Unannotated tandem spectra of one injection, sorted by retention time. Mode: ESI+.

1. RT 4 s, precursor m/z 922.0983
m/z	relative abundance
145.0616	9
387.1041	5
577.0592	6
595.8676	7
622.0898	11
624.8814	6
922.1013	100

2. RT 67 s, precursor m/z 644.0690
m/z	relative abundance
106.9597	12
122.9321	20
226.9697	36
232.9271	13
236.9215	7
242.9466	28
258.9229	10
300.9262	18
304.9246	11
368.9094	10
369.1637	8
430.9525	7
452.8907	6
644.0701	100

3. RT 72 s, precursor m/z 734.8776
m/z	relative abundance
106.9604	8
122.9345	36
174.9539	21
190.9284	17
226.9718	18
242.9473	100
244.9460	10
258.9221	72
260.9196	18
310.9440	7
326.9177	10
378.9358	22
394.9097	15
446.9260	8

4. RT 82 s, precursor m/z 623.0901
m/z	relative abundance
331.9824	16
351.9917	8
394.0068	20
414.0103	11
416.0041	12
456.0246	18
458.0248	5
476.0365	19
478.0310	28
540.0538	77
541.0564	12
558.0643	28
559.0618	6
623.0848	100

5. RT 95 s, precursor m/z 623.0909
m/z	relative abundance
289.9697	8
331.9828	11
351.9906	7
394.0048	18
414.0141	13
416.0102	11
456.0305	19
458.0215	7
476.0350	20
478.0332	33
540.0551	97
541.0571	9
558.0667	30
623.0862	100

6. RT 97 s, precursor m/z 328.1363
m/z	relative abundance
134.0715	18
136.0880	25
143.0681	20
149.0405	34
152.0475	43
164.0836	42
166.1007	19
180.0812	100
181.0867	22
182.0582	16
182.0985	30
210.0959	74
228.1059	45
244.0877	85

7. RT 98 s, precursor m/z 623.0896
m/z	relative abundance
269.9619	5
331.9831	14
351.9914	10
394.0059	24
414.0144	13
416.0098	15
456.0305	18
458.0251	7
476.0368	23
478.0327	41
540.0562	90
541.0593	12
558.0696	29
623.0909	100

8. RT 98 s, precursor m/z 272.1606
m/z	relative abundance
110.0718	4
125.0827	26
141.1130	4
152.0986	7
153.0789	97
154.0829	7
167.0965	4
194.1099	4
195.0934	100
196.1001	12
213.1061	73
214.1091	6
255.1315	7
272.1607	17

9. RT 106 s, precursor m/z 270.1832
m/z	relative abundance
110.0807	7
111.0848	5
120.0915	6
141.0797	29
156.0891	6
165.1183	32
177.1002	7
183.1281	27
184.1357	8
210.1448	42
211.1272	100
212.1288	17
236.1313	9
270.1792	20

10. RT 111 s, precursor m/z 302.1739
m/z	relative abundance
96.0896	24
97.0912	11
110.0811	12
112.0960	11
141.1118	20
152.0681	18
153.1215	12
156.0773	21
168.0680	14
199.1242	100
200.1297	16
258.1783	24
285.1427	11
302.1711	21

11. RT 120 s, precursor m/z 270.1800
m/z	relative abundance
112.0903	3
141.0765	11
164.1294	4
165.1162	33
182.1434	8
183.1284	41
184.1287	3
193.1067	3
210.1417	47
211.1254	100
212.1320	12
236.1227	6
253.1536	5
270.1810	27

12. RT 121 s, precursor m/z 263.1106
m/z	relative abundance
98.1035	37
130.0587	46
131.0653	12
136.0505	100
137.0557	34
139.0612	31
143.1316	10
161.1460	10
165.0812	14
169.0623	9
181.0750	14
182.0606	12
185.0702	31
261.1654	16

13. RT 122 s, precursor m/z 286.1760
m/z	relative abundance
98.0688	12
136.0880	12
139.0610	24
153.1206	7
180.0372	7
181.1118	100
208.1220	10
209.1095	85
210.1111	13
227.1236	46
228.1240	10
251.1407	12
269.1422	11
286.1778	27

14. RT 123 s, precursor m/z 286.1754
m/z	relative abundance
136.0824	6
139.0615	12
162.1214	5
166.0346	4
172.0450	4
180.1296	4
181.1130	100
182.1104	13
209.1108	69
210.1095	6
227.1209	66
228.1275	14
269.1495	8
286.1770	19

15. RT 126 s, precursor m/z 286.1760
m/z	relative abundance
98.0696	9
138.1032	6
139.0611	16
181.0768	6
181.1124	100
182.1187	12
208.1257	5
209.1106	62
210.1138	12
226.1368	5
227.1239	47
228.1304	5
269.1484	4
286.1764	21

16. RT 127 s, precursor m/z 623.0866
m/z	relative abundance
289.9690	7
331.9821	12
351.9914	10
394.0050	23
414.0151	13
416.0081	13
456.0272	19
458.0238	8
476.0341	21
478.0317	35
540.0534	90
541.0560	12
558.0663	32
623.0873	100

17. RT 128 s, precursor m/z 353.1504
m/z	relative abundance
122.0718	24
138.0635	29
145.0733	24
150.0648	26
152.0447	16
166.0640	22
194.0627	31
225.1046	21
237.1084	22
253.1081	16
255.1163	18
269.1013	100
270.1074	24
317.1242	29

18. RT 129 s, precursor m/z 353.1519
m/z	relative abundance
108.0535	23
122.0714	21
138.0661	17
145.0744	16
150.0742	27
152.0521	18
154.0629	19
194.0621	60
214.0948	28
253.1103	20
255.1217	35
269.1032	100
270.1032	17
317.1237	27

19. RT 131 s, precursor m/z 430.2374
m/z	relative abundance
129.1205	13
139.0962	25
167.0971	25
169.0715	10
181.1179	12
198.1472	11
209.1132	68
226.1369	58
238.1471	26
283.1678	39
301.1776	12
364.1880	10
413.2148	13
430.2315	100

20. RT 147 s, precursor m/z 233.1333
m/z	relative abundance
110.0816	100
121.0850	16
129.1149	17
130.1003	14
141.0620	16
141.1097	17
149.0370	17
149.0828	15
162.1168	25
171.0449	19
181.0214	18
207.1443	27
213.9440	14
217.1258	33

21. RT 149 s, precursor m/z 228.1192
m/z	relative abundance
96.0504	5
113.9730	5
124.0211	5
141.0780	100
142.0812	11
166.9618	5
169.0811	15
170.0752	8
184.9814	6
187.0889	9
194.9600	5
195.9627	6
211.0898	35
212.0846	5

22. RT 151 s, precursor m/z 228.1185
m/z	relative abundance
113.0825	4
129.1169	4
136.1105	3
141.0783	100
141.1400	3
142.0844	10
166.9551	3
169.0779	13
184.9770	4
202.9832	7
211.0887	27
212.0921	6
212.9703	4
213.9770	4

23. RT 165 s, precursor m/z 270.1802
m/z	relative abundance
98.0696	3
116.0816	4
120.0924	3
141.0773	12
144.0768	3
165.1160	13
183.1290	10
210.1418	3
211.1270	100
212.1323	11
270.1830	13

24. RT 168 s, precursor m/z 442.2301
m/z	relative abundance
118.1077	9
135.0384	13
143.0669	11
150.0941	14
152.0695	13
171.0918	15
196.1134	16
216.1395	24
217.1472	14
244.1379	41
262.1510	100
263.1025	9
263.1485	10
378.2014	12

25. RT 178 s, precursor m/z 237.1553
m/z	relative abundance
95.0679	7
110.0547	8
110.0788	100
110.1083	9
164.1356	30
165.1357	7
174.1435	21
190.9731	11
207.1114	9
209.1540	12
219.1388	15
220.1110	8
235.1400	12
237.1537	30

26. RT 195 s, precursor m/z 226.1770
m/z	relative abundance
98.0698	8
125.0821	83
126.0828	14
141.0655	5
153.0766	14
153.1587	5
154.0886	29
155.0880	6
166.9693	6
181.1463	16
194.9602	8
209.1471	100
210.1499	13
226.1809	9

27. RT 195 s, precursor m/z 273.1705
m/z	relative abundance
98.0298	5
107.0214	8
114.0645	5
114.0980	5
116.0816	29
125.0320	5
144.0772	100
145.0804	15
149.1191	6
164.0931	5
166.9678	5
214.9817	5
258.9989	8
273.1745	7

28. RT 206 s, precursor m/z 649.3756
m/z	relative abundance
113.0766	7
127.0947	11
131.0942	10
141.1079	9
169.0420	13
211.1266	12
333.1669	8
343.1907	9
391.0222	9
491.2957	9
502.2791	8
519.2806	12
631.3575	12
649.3733	100

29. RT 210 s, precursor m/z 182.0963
m/z	relative abundance
95.0595	29
108.0453	7
110.0897	7
118.0751	15
119.0595	35
120.0575	6
123.0555	55
135.0970	7
136.0859	100
136.9650	10
137.0831	7
140.0449	8
147.0548	14
153.1447	6

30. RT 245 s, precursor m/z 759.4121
m/z	relative abundance
128.0873	12
129.0655	15
162.0883	11
214.1241	19
217.1062	11
218.1231	13
232.1386	100
233.1428	21
248.1308	11
252.1352	16
342.1639	12
359.0510	11
378.2115	14
622.0836	19

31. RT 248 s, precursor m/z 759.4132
m/z	relative abundance
111.0554	17
129.0678	8
214.1298	8
216.1125	13
232.1387	100
233.1495	11
234.1181	17
248.1348	11
252.1293	16
342.1815	12
360.1978	6
378.2114	15
398.2047	8
622.0793	8

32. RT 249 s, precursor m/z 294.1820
m/z	relative abundance
109.0841	8
113.0578	13
119.0657	11
138.0674	17
144.1125	11
147.0730	12
161.0791	8
164.1199	11
212.1449	26
230.0950	7
230.1580	100
248.1669	8
258.1551	25
276.1685	31

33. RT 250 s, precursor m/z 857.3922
m/z	relative abundance
104.0770	9
129.0611	6
146.0938	6
214.1301	11
232.1384	100
233.1400	9
234.1182	13
252.1303	13
378.2111	22
398.2040	6
465.9972	9
483.2560	9
629.3284	13
630.3362	12

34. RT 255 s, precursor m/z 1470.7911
m/z	relative abundance
98.9910	5
196.9781	67
294.9639	85
296.9772	5
392.9490	69
490.9342	100
588.9230	65
590.9186	6
590.9630	4
686.9063	25
784.8849	19
882.8718	15
980.8660	11
1078.8688	5

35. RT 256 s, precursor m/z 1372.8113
m/z	relative abundance
196.9771	72
294.9618	77
296.9701	4
392.9490	100
394.9604	7
490.9350	70
492.9406	8
588.9224	45
590.9221	3
641.8420	4
686.8976	27
784.8843	10
882.8860	6
980.8774	4

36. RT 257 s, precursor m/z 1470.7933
m/z	relative abundance
153.0521	4
196.9771	100
294.9624	68
392.9497	73
394.9537	8
490.9368	64
492.9391	5
588.9217	47
590.9343	4
686.9101	42
784.8887	23
882.8722	11
980.8580	4
1078.8339	6

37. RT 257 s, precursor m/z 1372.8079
m/z	relative abundance
98.9905	8
187.0856	5
196.9784	69
198.9806	6
294.9637	100
392.9504	94
394.9540	4
490.9352	74
492.9401	6
588.9186	52
686.9005	22
784.8974	16
882.8776	7
980.8372	5

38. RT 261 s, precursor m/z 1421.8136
m/z	relative abundance
196.9780	100
294.9640	98
392.9508	75
490.8775	5
490.9373	53
588.9218	53
590.9205	11
686.9087	29
784.8945	31
882.8760	16
980.8551	15
1078.8374	11
1176.8542	6
1274.8542	6

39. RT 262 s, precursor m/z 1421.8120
m/z	relative abundance
98.9964	9
196.9795	100
294.9627	94
349.0298	5
392.9507	84
490.8911	7
490.9421	43
588.9229	40
686.9122	21
784.8861	20
882.8287	6
882.8780	10
980.8863	5
1078.8719	5

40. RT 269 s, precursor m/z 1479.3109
m/z	relative abundance
196.9780	100
218.9641	8
294.9610	54
311.9994	9
392.9459	33
409.9749	10
414.9362	9
490.9430	21
588.9232	24
708.8930	9
784.8869	12
801.9288	8
980.8450	10
997.9125	7

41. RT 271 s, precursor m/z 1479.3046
m/z	relative abundance
98.9936	12
196.9777	100
294.9641	69
311.9936	8
392.9491	38
409.9752	7
414.9357	16
490.9358	23
507.9586	13
588.9150	11
610.9061	10
686.9011	8
703.9304	7
708.8904	7

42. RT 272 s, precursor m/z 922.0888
m/z	relative abundance
136.9537	12
233.0985	3
332.8981	3
332.9281	9
338.9445	3
350.9256	46
365.9051	5
430.8993	26
431.1277	3
432.8704	3
445.8633	4
528.8920	4
531.9839	4
922.0931	100

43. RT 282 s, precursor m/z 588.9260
m/z	relative abundance
98.9943	66
116.9974	3
196.9797	100
198.0618	4
213.0710	4
244.9531	3
302.0305	6
374.0027	5
394.0160	6
558.0599	11
558.1812	4
559.0458	4
559.0787	4
586.1093	7

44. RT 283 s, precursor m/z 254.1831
m/z	relative abundance
98.0682	9
125.0828	31
127.0468	7
166.1514	6
167.1342	47
177.1220	5
185.1218	5
194.1443	11
195.1289	100
196.1325	14
212.1501	5
220.1289	15
237.1527	6
254.1837	12

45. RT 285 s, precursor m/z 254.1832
m/z	relative abundance
98.0672	9
122.1080	5
125.0810	20
150.1007	6
166.1463	15
167.1307	47
168.1369	10
194.1467	34
195.1293	100
196.1297	11
196.1555	6
220.1264	6
237.1569	5
254.1838	20

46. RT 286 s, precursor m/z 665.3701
m/z	relative abundance
131.0951	11
157.0745	12
185.1103	28
193.1217	9
218.1263	11
246.1308	22
272.1572	11
290.1578	14
315.1634	16
358.9216	8
376.2153	14
463.2608	20
535.2867	9
665.3730	100

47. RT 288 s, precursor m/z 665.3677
m/z	relative abundance
113.0790	7
131.0919	24
140.0842	7
175.0948	6
185.1030	12
246.1323	7
289.1703	9
290.1624	21
315.1609	14
333.1730	14
463.2405	11
535.3025	8
647.3568	7
665.3724	100

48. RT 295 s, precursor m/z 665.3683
m/z	relative abundance
131.0927	12
185.1106	8
203.1212	7
246.1341	6
271.1687	7
289.1728	8
290.1596	7
315.1607	27
333.1689	25
334.1758	7
463.2512	13
517.2802	6
535.2860	13
665.3734	100

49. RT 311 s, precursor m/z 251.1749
m/z	relative abundance
110.0810	100
111.0786	10
166.0755	12
178.1492	38
178.9233	7
179.1532	9
196.1346	14
206.1485	16
223.1719	20
224.1594	11
234.1482	7
235.0401	7
242.1066	8
251.1760	46

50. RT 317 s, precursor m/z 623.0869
m/z	relative abundance
289.9689	8
331.9857	15
351.9907	8
394.0046	23
414.0134	14
416.0107	15
456.0280	20
458.0265	6
476.0356	23
478.0320	38
540.0541	97
541.0557	12
558.0654	33
623.0870	100

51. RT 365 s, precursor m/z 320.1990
m/z	relative abundance
98.0691	48
106.0917	11
107.0637	11
146.0646	9
155.0947	21
188.1196	12
216.1218	15
233.1481	67
234.1525	10
261.1486	100
262.1459	21
263.1605	8
278.1754	9
320.2033	41

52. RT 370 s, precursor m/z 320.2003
m/z	relative abundance
98.0680	4
107.0565	6
136.0909	5
155.0939	12
188.1236	9
191.1013	3
216.1194	10
233.1488	42
234.1516	4
260.1575	5
261.1463	100
262.1522	13
303.1759	3
320.1998	17

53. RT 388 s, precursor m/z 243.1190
m/z	relative abundance
116.0849	5
132.0743	6
141.0791	20
142.0791	8
150.0919	4
151.0918	4
170.0842	5
182.1420	3
193.1157	4
197.1085	100
197.1405	4
198.1131	11
225.1086	45
226.1243	4

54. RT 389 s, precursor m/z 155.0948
m/z	relative abundance
97.0837	5
98.0660	4
99.0981	5
112.0906	5
114.0526	7
115.0982	29
125.9690	6
127.1011	25
128.1008	6
153.0776	4
155.0943	100

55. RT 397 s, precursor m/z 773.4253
m/z	relative abundance
104.9941	7
146.0983	9
155.0918	12
220.1307	8
230.1138	7
232.1369	100
233.1498	12
248.1320	27
266.1477	11
378.2061	22
458.0852	7
497.2720	10
498.2927	7
643.3416	13

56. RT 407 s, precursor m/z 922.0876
m/z	relative abundance
155.0932	9
344.1355	6
427.1534	6
472.0625	6
493.8735	6
495.7694	6
514.9248	6
550.0638	6
557.0479	7
558.8173	7
649.9209	7
672.7994	7
762.1995	8
922.0912	100

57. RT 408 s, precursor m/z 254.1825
m/z	relative abundance
98.0844	6
121.0848	5
127.0961	4
137.0835	5
154.0851	5
155.0967	14
166.1097	5
167.1376	7
168.1428	4
194.1374	5
195.1297	100
196.1334	14
208.0826	5
254.1858	5

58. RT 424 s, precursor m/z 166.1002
m/z	relative abundance
103.0649	62
104.0665	10
105.0693	6
109.0843	5
115.0159	4
120.0908	100
121.0978	8
133.0241	4
139.1354	5
151.0360	4

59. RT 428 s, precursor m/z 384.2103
m/z	relative abundance
96.0528	8
113.0853	7
120.0909	100
121.0953	11
126.0818	7
127.0966	10
131.0938	15
148.0501	6
149.0707	9
166.1009	41
168.1114	9
177.0994	11
201.1058	11
202.1044	7

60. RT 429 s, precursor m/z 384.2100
m/z	relative abundance
103.0628	7
120.0907	100
121.0924	8
131.0933	12
138.0684	5
149.0703	13
166.0990	28
173.1040	8
177.1053	13
220.1150	6
254.0273	5
256.1029	5
271.0648	4
340.1830	4

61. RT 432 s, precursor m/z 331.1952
m/z	relative abundance
105.0440	6
120.0904	100
121.0961	20
149.0755	14
166.0973	14
166.1241	6
167.1056	4
228.1287	4
232.9910	6
293.8522	4
314.8871	4

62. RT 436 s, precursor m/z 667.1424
m/z	relative abundance
142.9489	19
183.1278	7
187.8469	8
188.0832	8
267.0312	8
320.0433	7
326.1514	7
339.9493	7
395.1544	7
558.0713	11
578.9052	7
622.0824	100
622.3016	7
623.0708	9

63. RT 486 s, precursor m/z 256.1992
m/z	relative abundance
98.0658	16
99.0687	6
124.1191	6
127.0979	8
141.0778	6
152.1187	27
167.0976	5
169.1484	42
170.1496	10
196.1320	10
196.1617	7
197.1437	100
198.1505	11
256.1986	7

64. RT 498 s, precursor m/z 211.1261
m/z	relative abundance
98.0643	13
109.0894	5
114.0632	47
115.0681	16
119.0599	5
125.0814	41
126.0842	7
148.9480	7
153.0671	5
169.1144	7
184.0876	5
186.0905	5
202.9856	11
211.1255	100

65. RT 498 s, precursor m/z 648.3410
m/z	relative abundance
122.0704	32
140.0835	51
168.0808	28
181.1156	34
209.1104	47
227.1234	60
237.1012	23
246.1297	37
296.1518	35
454.2314	44
472.2467	63
473.2483	26
602.3301	100
603.3324	29

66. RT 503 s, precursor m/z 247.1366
m/z	relative abundance
99.0979	11
101.0797	8
120.0936	9
127.0979	41
138.1039	12
139.1044	7
155.1303	38
158.0713	9
166.1165	7
181.1268	9
183.1290	100
184.1304	30
189.0907	7
229.1192	8

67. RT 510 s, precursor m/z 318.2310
m/z	relative abundance
98.0706	8
107.0564	9
112.0886	9
120.0952	11
126.0996	8
130.0559	8
158.1111	8
159.1277	100
163.0964	10
174.1232	10
201.1416	8
209.1242	9
211.1101	8
275.1673	10

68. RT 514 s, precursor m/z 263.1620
m/z	relative abundance
95.0685	10
102.0652	14
106.0062	8
107.0556	12
116.0823	8
120.0907	100
158.0882	9
166.0972	10
201.1589	9
208.1356	10
217.1530	25
228.1207	9
261.1892	17
263.1630	17

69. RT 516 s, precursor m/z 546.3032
m/z	relative abundance
214.1418	5
242.1393	9
256.1677	7
260.1516	31
261.1537	5
302.1754	17
303.1791	3
320.1882	100
321.1916	19

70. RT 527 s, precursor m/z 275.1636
m/z	relative abundance
118.0725	22
120.0910	100
123.0815	18
132.0927	25
144.0918	53
146.0704	59
156.0851	13
178.1089	12
188.0858	38
214.1419	47
227.1552	18
231.1315	23
255.1596	19
257.1553	13

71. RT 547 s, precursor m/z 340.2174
m/z	relative abundance
98.0700	10
114.0648	11
116.0805	53
123.1028	9
134.1089	14
140.1524	10
197.1461	100
198.1453	14
199.1526	12
225.1310	9
238.1534	9
276.2167	10
282.1735	15
327.1188	9

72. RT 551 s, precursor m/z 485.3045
m/z	relative abundance
120.0908	7
132.1140	12
154.0860	4
172.1276	3
197.1459	62
198.1532	3
217.1516	11
240.1673	5
241.1707	3
243.1559	23
244.1587	6
245.1501	100
246.1532	12
253.1375	5

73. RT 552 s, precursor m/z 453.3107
m/z	relative abundance
120.0906	6
132.1124	6
154.0853	5
172.1267	5
183.1630	7
197.1448	15
211.1617	100
212.1644	10
217.1544	10
240.0899	3
243.1553	9
244.1580	3
245.1496	82
246.1546	10

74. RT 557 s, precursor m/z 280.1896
m/z	relative abundance
133.0876	7
135.0984	8
149.1216	8
156.0216	9
163.0615	9
175.1381	100
176.1387	13
177.1493	7
186.0468	10
192.1624	22
193.1474	30
194.1510	9
232.1309	10
234.1767	7

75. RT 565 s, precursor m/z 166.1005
m/z	relative abundance
103.0625	10
115.0131	13
119.0555	6
120.0860	22
121.0927	8
122.1068	9
125.1190	7
133.0245	24
133.0663	6
134.0199	9
149.0492	8
150.0602	8
151.0387	100
152.0394	7

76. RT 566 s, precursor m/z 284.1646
m/z	relative abundance
120.0765	7
125.0849	9
129.0779	7
130.0765	100
131.0827	22
140.0812	8
153.0798	7
159.1013	16
160.1170	7
170.0733	11
191.0815	10
194.1451	9
241.1194	8
269.1601	8

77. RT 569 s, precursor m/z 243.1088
m/z	relative abundance
103.0634	9
130.0762	11
145.0901	22
154.0852	6
170.0864	37
172.1026	100
173.1060	19
190.1158	5
198.0827	98
199.0846	9
200.1004	23
216.0951	92
217.0987	14
243.1089	74

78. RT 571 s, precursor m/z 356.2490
m/z	relative abundance
113.1185	14
120.0904	8
129.0748	39
139.0607	8
141.1154	26
169.1103	29
169.1510	25
197.1440	100
198.1443	9
211.1262	39
213.1037	8
221.1019	8
264.1295	8
356.2454	8

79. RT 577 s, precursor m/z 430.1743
m/z	relative abundance
137.0818	3
183.0694	3
251.0745	4
253.0903	5
271.1086	3
296.1030	100
297.1066	16
305.2130	2
338.1150	2
387.2345	3
394.1551	2
412.1679	8
413.1617	2
430.1717	35

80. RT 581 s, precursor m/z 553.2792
m/z	relative abundance
120.0918	48
121.0967	8
166.1007	100
167.1069	8
186.1052	7
190.1223	5
231.1339	56
232.1309	9
259.1053	5
277.1083	7
277.1422	49
278.1414	6
343.2325	5
518.2610	5

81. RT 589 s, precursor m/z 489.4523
m/z	relative abundance
99.0093	8
135.0869	12
155.0632	9
173.1145	12
183.0598	9
202.0975	9
213.1803	10
276.1385	9
320.1102	12
370.3114	8
427.3792	8
444.3874	100
445.3906	48
489.4519	49

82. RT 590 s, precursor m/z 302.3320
m/z	relative abundance
106.0952	5
109.0528	5
110.0808	5
138.0722	5
159.1029	7
161.0784	7
182.0420	5
200.0608	4
221.0671	5
247.1627	5
258.2936	10
284.3170	15
285.3202	5
302.3309	100

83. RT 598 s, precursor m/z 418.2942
m/z	relative abundance
137.0419	9
141.1142	5
145.0832	4
147.1297	5
152.0883	3
185.0765	4
211.1372	3
220.1192	4
283.1557	3
300.2289	13
301.2054	5
319.2267	100
320.2315	18
321.2283	6

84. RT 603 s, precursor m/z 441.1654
m/z	relative abundance
159.0240	14
164.0817	4
167.1111	4
169.1187	46
175.1276	4
185.1548	4
194.1110	4
211.1374	6
229.0856	4
260.1270	30
266.1556	7
305.1167	5
305.1572	100
306.1602	14

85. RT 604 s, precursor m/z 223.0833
m/z	relative abundance
107.0991	32
120.0992	71
146.1432	30
155.9937	29
161.0738	30
177.0125	30
178.1152	37
189.1019	52
191.0290	86
204.0731	34
207.0664	100
208.0622	47
209.0402	65
210.0401	32

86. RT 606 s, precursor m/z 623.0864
m/z	relative abundance
289.9857	10
290.9713	7
332.0044	11
352.0128	12
394.0300	29
414.0378	18
416.0338	16
456.0549	21
458.0515	8
476.0655	23
478.0599	43
540.0861	100
541.0865	13
558.1002	33

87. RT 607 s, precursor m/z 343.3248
m/z	relative abundance
113.1211	10
119.0297	7
140.0911	7
141.1226	37
142.1205	11
173.1237	8
183.1993	8
211.1393	14
240.2677	100
241.2720	25
274.1491	10
315.1386	11
317.1642	8
325.1589	7

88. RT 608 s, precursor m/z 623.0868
m/z	relative abundance
289.9833	7
332.0031	13
350.0148	5
352.0116	10
354.0081	6
394.0293	26
414.0362	14
416.0360	17
456.0570	21
476.0638	23
478.0608	37
540.0858	100
541.0914	13
558.1044	26

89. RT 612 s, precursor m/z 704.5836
m/z	relative abundance
109.1181	7
110.0811	9
111.0974	9
214.0809	8
246.1080	8
325.3185	7
336.1305	8
393.2911	8
395.2236	11
463.3185	7
493.2503	7
563.5857	100
564.5870	23
565.5959	13

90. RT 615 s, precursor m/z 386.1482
m/z	relative abundance
152.0769	7
184.0997	7
188.0974	6
191.1133	9
296.1610	12
322.1409	21
323.1461	8
324.1618	100
325.1655	25
342.1789	7
350.1421	75
351.1503	15
368.1504	8
369.1453	6

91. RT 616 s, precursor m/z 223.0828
m/z	relative abundance
111.0616	8
137.0920	8
163.0872	6
170.0614	11
179.1474	12
189.0491	6
191.0293	37
207.0631	97
208.0633	20
208.1220	7
209.0418	100
210.0470	19
211.0249	16
215.0885	6

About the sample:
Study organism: Colostethus panamansis
Acquired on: maXis
Extract: ethyl acetate
Setting: dorsal skin
Medium: R2A broth
Dataset: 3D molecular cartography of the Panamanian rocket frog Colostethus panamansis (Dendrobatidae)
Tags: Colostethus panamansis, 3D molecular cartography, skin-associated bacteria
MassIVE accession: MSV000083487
